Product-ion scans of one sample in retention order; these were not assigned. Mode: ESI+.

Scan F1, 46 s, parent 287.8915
strong (>30%): 208.886 226.895 246.866 264.875 266.915 282.888
medium (5-30%): 172.868 190.875 200.869 236.882 240.880 263.880 283.888 286.311

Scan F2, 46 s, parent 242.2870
strong (>30%): 242.286
medium (5-30%): 97.971 107.085 114.959 147.037 149.068 159.090 180.001 181.048 195.065 207.139 212.003 214.932 236.880

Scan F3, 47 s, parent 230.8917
strong (>30%): 97.066 116.073 116.965 125.061 125.876 132.029 155.070 167.085 187.083 188.931 192.062 201.060 209.077 214.103

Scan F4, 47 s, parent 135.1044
strong (>30%): 89.061 117.093 135.104
medium (5-30%): 85.052 105.013 106.996

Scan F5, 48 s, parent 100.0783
strong (>30%): 100.078
medium (5-30%): 79.024

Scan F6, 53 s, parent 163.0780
strong (>30%): 105.036 139.981 163.079
medium (5-30%): 90.861 99.082 106.038 107.089 115.006 117.055 127.081 145.091 147.065 151.009
weak (<5%): 128.116

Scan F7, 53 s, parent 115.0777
strong (>30%): 97.995 115.076
medium (5-30%): 84.115 96.084 97.068 98.072

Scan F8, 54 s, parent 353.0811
strong (>30%): 95.088 135.100 159.102 178.091 181.090 183.104 189.139 190.088 195.064 224.136 225.110 351.177 351.214 353.077

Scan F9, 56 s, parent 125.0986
strong (>30%): 125.100
medium (5-30%): 83.050 84.962 97.109 107.003 107.088 108.044

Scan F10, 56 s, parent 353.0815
strong (>30%): 139.073 183.099 193.046 195.060 201.119 203.094 219.052 238.053 239.093 248.150 305.070 339.194 347.237 351.223

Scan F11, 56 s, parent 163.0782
strong (>30%): 163.079
medium (5-30%): 85.067 105.036 106.036 114.093 120.050 125.099 125.989 127.075 130.047 135.118 145.100 146.061 146.093

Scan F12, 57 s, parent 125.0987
strong (>30%): 125.099
medium (5-30%): 83.088 84.053 84.963 97.067 107.073 107.089 118.098 120.984

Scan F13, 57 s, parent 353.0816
strong (>30%): 97.068 135.105 141.098 170.092 181.083 183.101 183.986 184.987 201.099 237.066 239.133 288.829 333.164 353.083

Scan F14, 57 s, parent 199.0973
strong (>30%): 85.069 107.089 121.063 126.036 137.064 157.058 157.075 163.149 174.071 179.063 180.101 183.100 184.126 199.096

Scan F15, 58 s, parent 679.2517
strong (>30%): 337.107 365.138
medium (5-30%): 105.036 188.814 273.067 279.128 327.659 332.114 338.103 343.911 355.003 365.212 366.143 367.136

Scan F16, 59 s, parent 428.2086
strong (>30%): 114.093
medium (5-30%): 115.097 134.012 147.898 149.062 177.119 212.272 239.128 243.066 257.091 257.132 269.104 269.136 300.146

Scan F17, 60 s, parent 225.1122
strong (>30%): 114.092 167.081 225.115
medium (5-30%): 93.081 96.084 109.104 111.045 111.986 142.094 149.098 155.069 157.971 195.142 207.065

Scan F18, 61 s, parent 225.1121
strong (>30%): 114.094 129.056 158.078 225.114
medium (5-30%): 136.081 155.081 165.065 166.121 175.059 183.099 192.944 207.142 211.025 213.981

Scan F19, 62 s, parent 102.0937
strong (>30%): 88.024 102.094
medium (5-30%): 91.075 97.027
weak (<5%): 79.888

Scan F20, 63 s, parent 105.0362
strong (>30%): 104.108 105.037
medium (5-30%): 104.072 105.070

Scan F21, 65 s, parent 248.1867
strong (>30%): 114.095
medium (5-30%): 90.063 111.087 114.131 125.096 128.084 131.019 136.078 138.071 158.071 167.086 171.089 175.127 184.112

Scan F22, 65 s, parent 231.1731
strong (>30%): 94.001 96.010 98.097 114.094 143.146 155.052 155.074 158.085 169.088 197.120 212.113 212.133 213.078 231.171

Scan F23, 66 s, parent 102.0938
strong (>30%): 88.025 97.028 102.094
medium (5-30%): 79.024 80.016

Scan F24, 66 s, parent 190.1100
strong (>30%): 81.069 83.042 125.990 127.074 137.064 143.079 151.016 155.074 167.987 170.061 173.082 173.124 175.124 180.057

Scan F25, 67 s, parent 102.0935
strong (>30%): 79.018 88.026 97.029 102.094
medium (5-30%): 75.010

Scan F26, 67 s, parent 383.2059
strong (>30%): 183.100 223.097 225.115
medium (5-30%): 93.070 176.191 182.088 184.104 224.100 225.155 248.084 248.119 256.069 341.140 381.133

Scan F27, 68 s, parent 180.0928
strong (>30%): 107.086 108.983 123.046 123.083 133.093 137.104 139.080 142.970 143.108 143.129 144.125 162.082 164.939 177.029

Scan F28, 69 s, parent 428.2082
strong (>30%): 114.094 149.064
medium (5-30%): 115.097 116.100 143.115 147.121 181.085 183.105 201.114 225.110 280.122 280.152 348.118 393.108

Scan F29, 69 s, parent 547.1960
strong (>30%): 337.106
medium (5-30%): 107.097 183.097 188.134 203.142 204.090 212.000 233.083 294.914 338.113 345.132 350.117 353.192 389.055

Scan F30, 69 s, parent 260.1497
strong (>30%): 99.046 105.036 114.099 125.058 128.072 143.109 171.089 180.093 189.087 189.128 193.082 209.161 223.096 242.179

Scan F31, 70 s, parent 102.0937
strong (>30%): 88.025 102.094
medium (5-30%): 79.022 79.878 87.942 94.004 97.031 100.034 100.048

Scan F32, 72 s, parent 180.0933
strong (>30%): 133.003 144.110 159.092 160.029 162.082 164.042 171.088
medium (5-30%): 94.037 99.080 117.076 123.044 127.036 147.044 163.121

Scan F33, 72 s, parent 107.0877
strong (>30%): 91.056 104.861 107.088
medium (5-30%): 105.070

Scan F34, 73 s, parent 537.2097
strong (>30%): 225.110 337.107
medium (5-30%): 197.049 199.072 217.074 220.155 224.059 225.066 226.123 228.085 259.087 280.065 338.113 365.139

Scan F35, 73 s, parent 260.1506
strong (>30%): 105.034 117.014 125.100 128.073 144.113 153.093 167.073 171.088 207.134 214.138 224.169 227.165 228.067 245.144

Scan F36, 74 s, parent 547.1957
strong (>30%): 337.107
medium (5-30%): 177.053 190.141 205.098 214.156 232.153 239.061 277.063 338.112 355.284 361.145 371.076 407.058 416.113

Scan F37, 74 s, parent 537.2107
strong (>30%): 337.106
medium (5-30%): 126.059 173.100 180.092 193.024 222.112 225.111 237.113 259.088 267.059 338.110 339.114 364.124 422.173

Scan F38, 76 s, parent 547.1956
strong (>30%): 337.107
medium (5-30%): 101.003 149.056 204.161 231.178 233.082 246.032 338.112 339.117 385.152 387.047 389.051 429.202 504.250

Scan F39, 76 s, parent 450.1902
strong (>30%): 337.109
medium (5-30%): 86.101 95.052 135.114 195.068 217.074 245.068 251.165 283.017 284.091 293.005 333.129 338.115 360.141

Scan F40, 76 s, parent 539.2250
strong (>30%): 337.106
medium (5-30%): 118.087 165.880 176.031 181.066 182.063 187.031 225.114 226.119 315.148 338.111 342.283 365.141 366.135

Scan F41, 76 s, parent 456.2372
strong (>30%): 96.084 105.036 114.094 115.094 144.142 163.076 164.086 185.039 213.107 282.102 328.098 345.125 370.119 421.193

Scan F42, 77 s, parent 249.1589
strong (>30%): 114.095 136.075
medium (5-30%): 107.089 117.050 125.098 127.076 135.107 137.076 180.089 186.146 201.093 206.091 215.096 249.160

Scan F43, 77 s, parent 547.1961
strong (>30%): 337.108 338.114
medium (5-30%): 172.081 213.095 219.854 233.080 249.100 267.063 297.980 305.001 312.113 339.117 345.161 405.665

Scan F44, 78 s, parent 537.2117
strong (>30%): 337.107
medium (5-30%): 190.113 217.051 223.096 223.143 225.109 246.091 247.096 278.093 298.059 323.141 328.076 338.107 365.138

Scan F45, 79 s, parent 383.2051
strong (>30%): 183.100 184.104 223.095 225.111 227.086
medium (5-30%): 144.144 180.930 191.038 221.135 225.148 249.072 270.148 289.075 381.104

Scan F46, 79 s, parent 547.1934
strong (>30%): 337.106
medium (5-30%): 111.083 197.011 261.055 272.014 284.108 292.172 301.197 315.080 335.087 338.112 365.137 437.116 538.020

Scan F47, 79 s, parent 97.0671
strong (>30%): 97.067
medium (5-30%): 83.996

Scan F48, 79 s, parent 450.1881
strong (>30%): 337.109
medium (5-30%): 230.143 244.034 250.152 259.061 267.115 267.147 285.984 293.135 295.078 332.049 334.124 338.116 448.240

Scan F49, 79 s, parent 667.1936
strong (>30%): 143.082 191.090 235.042 307.042 312.246 327.116 353.079 354.089 355.082 355.295 356.292 377.134 419.049
medium (5-30%): 337.114

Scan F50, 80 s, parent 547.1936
strong (>30%): 337.108
medium (5-30%): 217.071 233.047 233.082 234.086 260.092 273.093 338.108 339.107 345.043 349.199 375.103 389.043 545.172

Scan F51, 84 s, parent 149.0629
strong (>30%): 149.063
medium (5-30%): 105.036 118.007 132.005
weak (<5%): 86.021 89.107 106.041 119.057 124.069 125.842 127.034 130.017 136.000 139.017

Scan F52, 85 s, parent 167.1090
strong (>30%): 84.963 85.071 98.983 103.025 105.070 109.067 111.010 121.103 124.029 141.061 144.001 149.027 149.107 157.050

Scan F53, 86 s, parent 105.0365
strong (>30%): 105.036
medium (5-30%): 81.017 84.961

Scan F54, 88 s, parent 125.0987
strong (>30%): 107.954 125.098
medium (5-30%): 84.964 96.095 103.959 107.056 107.089 108.047

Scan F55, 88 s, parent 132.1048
strong (>30%): 86.099 132.105
medium (5-30%): 87.109 89.942 113.061 115.077 127.051

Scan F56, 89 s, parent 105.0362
strong (>30%): 105.037
medium (5-30%): 83.012 103.051

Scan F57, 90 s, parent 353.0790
strong (>30%): 127.076 133.081 139.073 152.100 181.085 183.097 188.931 195.061 197.077 202.016 254.186 289.065 313.203 353.080

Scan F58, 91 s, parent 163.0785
strong (>30%): 105.035 128.893 139.986 163.078
medium (5-30%): 91.054 97.993 106.038 107.046 117.089 127.078 130.051 139.038 145.100 155.004

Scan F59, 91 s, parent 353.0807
strong (>30%): 125.074 135.102 183.104 186.057 199.065 205.082 215.070 221.079 228.130 316.151 317.102 333.193 351.214 353.078

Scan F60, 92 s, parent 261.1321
strong (>30%): 261.133
medium (5-30%): 111.083 143.109 179.077 183.104 189.057 207.102 208.142 209.953 227.122 242.177 243.199 251.969 252.086

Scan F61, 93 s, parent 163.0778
strong (>30%): 105.036 163.079
medium (5-30%): 99.084 106.037 117.038 117.072 117.098 127.085 133.031 135.051 139.981 145.153 151.053 161.071

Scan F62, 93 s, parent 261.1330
strong (>30%): 225.149 261.131
medium (5-30%): 86.064 111.081 123.079 139.082 142.887 143.106 179.037 179.116 185.085 224.167 243.171 245.103

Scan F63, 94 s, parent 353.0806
strong (>30%): 125.141 155.108 180.086 183.098 193.010 193.137 195.066 254.059 267.167 291.123 335.186 351.138 351.213 353.084

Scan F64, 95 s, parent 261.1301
strong (>30%): 143.108 261.133
medium (5-30%): 102.094 109.065 111.081 126.092 182.984 188.078 189.073 209.156 214.109 224.163 225.123 245.072

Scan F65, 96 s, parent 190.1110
strong (>30%): 81.074 122.036 125.101 137.060 137.101 139.981 144.003 155.070 171.063 172.045 173.081 173.939 179.031 190.109

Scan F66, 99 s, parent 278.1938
strong (>30%): 105.038 111.083 117.068 182.060 183.011 191.089 192.094 197.055 203.089 205.106 218.107 225.146 233.032 233.134

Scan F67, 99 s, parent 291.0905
strong (>30%): 105.078 124.054 129.094 132.104 139.043 141.092 153.100 169.106 175.111 176.056 219.056 251.090 257.097 272.192

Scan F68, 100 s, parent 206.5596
strong (>30%): 95.089 105.036 109.104 122.040 138.050 143.091 151.086 155.110 160.992 162.133 169.085 173.039 196.063 204.056

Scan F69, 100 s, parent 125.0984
strong (>30%): 84.963 97.064 107.086 108.050 110.036 125.098

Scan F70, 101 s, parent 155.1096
strong (>30%): 95.090 97.068 107.087 108.060 111.049 112.076 127.112 132.983 137.059 137.094 138.031 139.086 142.049 155.110

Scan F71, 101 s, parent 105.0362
strong (>30%): 105.037
medium (5-30%): 84.959

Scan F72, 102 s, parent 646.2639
strong (>30%): 149.062 315.122 337.107
medium (5-30%): 149.098 150.063 242.038 269.084 273.109 307.139 315.201 332.147 333.165 377.192 589.165

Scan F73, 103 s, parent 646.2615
strong (>30%): 149.063 315.123 332.147 337.106
medium (5-30%): 150.068 269.095 299.146 316.124 333.154 334.654 356.179 369.148 371.087 383.155

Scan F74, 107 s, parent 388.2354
strong (>30%): 188.131
medium (5-30%): 81.076 118.088 130.982 142.127 143.072 149.066 167.085 183.102 189.133 189.158 199.063 307.164 388.240

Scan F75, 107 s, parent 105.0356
strong (>30%): 78.018 88.041 105.036

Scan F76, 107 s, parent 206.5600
strong (>30%): 95.086 105.040 113.991 123.084 124.082 151.079 159.125 164.049 169.088 170.090 171.106 175.096 186.070 187.099

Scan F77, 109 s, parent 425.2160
strong (>30%): 223.098 225.114
medium (5-30%): 99.082 123.044 139.043 140.047 142.127 180.995 211.100 224.099 225.074 237.055 265.151 291.088

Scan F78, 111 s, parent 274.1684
strong (>30%): 128.070 137.062 155.108 156.066 162.041 171.071 174.078 209.118 221.124 237.220 238.115 239.131 259.055 274.168

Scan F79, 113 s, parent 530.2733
strong (>30%): 149.064 188.131
medium (5-30%): 76.874 126.061 138.073 150.075 183.105 185.098 201.117 218.137 283.030 315.127 316.111 385.175

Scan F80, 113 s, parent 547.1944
strong (>30%): 337.107
medium (5-30%): 107.087 142.131 163.078 183.135 188.126 225.079 233.081 240.091 330.127 338.111 339.119 349.120 381.129

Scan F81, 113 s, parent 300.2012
strong (>30%): 85.078 133.089 137.063 138.099 176.862 183.110 188.132 219.023 257.078 257.257 263.168 277.069 283.181 284.187

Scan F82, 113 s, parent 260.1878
strong (>30%): 98.979 99.084 100.042 106.986 125.098 146.048 147.058 161.064 165.090 177.053 209.115 230.055 244.136 260.188

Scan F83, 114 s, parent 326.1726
strong (>30%): 280.167 326.177
medium (5-30%): 138.048 143.115 155.091 171.106 193.170 195.051 232.116 252.272 263.166 264.160 292.159 295.163

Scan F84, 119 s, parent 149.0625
strong (>30%): 149.062
medium (5-30%): 105.037
weak (<5%): 105.058 116.050 117.096 122.021 122.075 123.081 129.053 131.035 131.110 131.974 132.003 144.957

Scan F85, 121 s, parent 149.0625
strong (>30%): 105.036 149.063
weak (<5%): 97.993 102.056 103.077 104.970 117.091 122.898 123.079 125.047 131.955 132.008 142.139 142.179

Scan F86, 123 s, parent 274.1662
strong (>30%): 128.074 156.069 174.077 274.166
medium (5-30%): 95.089 101.059 126.090 129.067 137.097 151.085 195.137 239.135 255.130 272.187

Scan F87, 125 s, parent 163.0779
strong (>30%): 105.036 139.985 143.060 147.109 163.080
medium (5-30%): 94.066 96.027 98.068 114.057 129.093 129.981 139.054 144.082 155.064

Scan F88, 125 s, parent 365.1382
strong (>30%): 132.120 159.105 167.072 171.100 172.039 185.083 186.080 192.075 209.078 263.163 283.151 317.113 321.120 346.202

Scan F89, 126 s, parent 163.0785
strong (>30%): 95.089 105.036 146.088 163.081
medium (5-30%): 99.086 106.036 118.068 122.034 127.076 129.093 143.048 147.102 152.063 161.064

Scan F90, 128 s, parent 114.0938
strong (>30%): 114.094
medium (5-30%): 86.062 96.082 97.062
weak (<5%): 95.081

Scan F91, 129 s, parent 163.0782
strong (>30%): 105.035 130.028 135.084 163.079
medium (5-30%): 96.994 99.029 103.053 123.044 133.853 134.051 139.049 146.036 149.051 152.059

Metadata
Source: Homo sapiens
Acquired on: maXis
Preparation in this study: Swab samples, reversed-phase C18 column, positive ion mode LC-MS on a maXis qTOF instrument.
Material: swab, mouth
Method: C18 column, positive mode, maXis
Study: Surferbiome Morocco
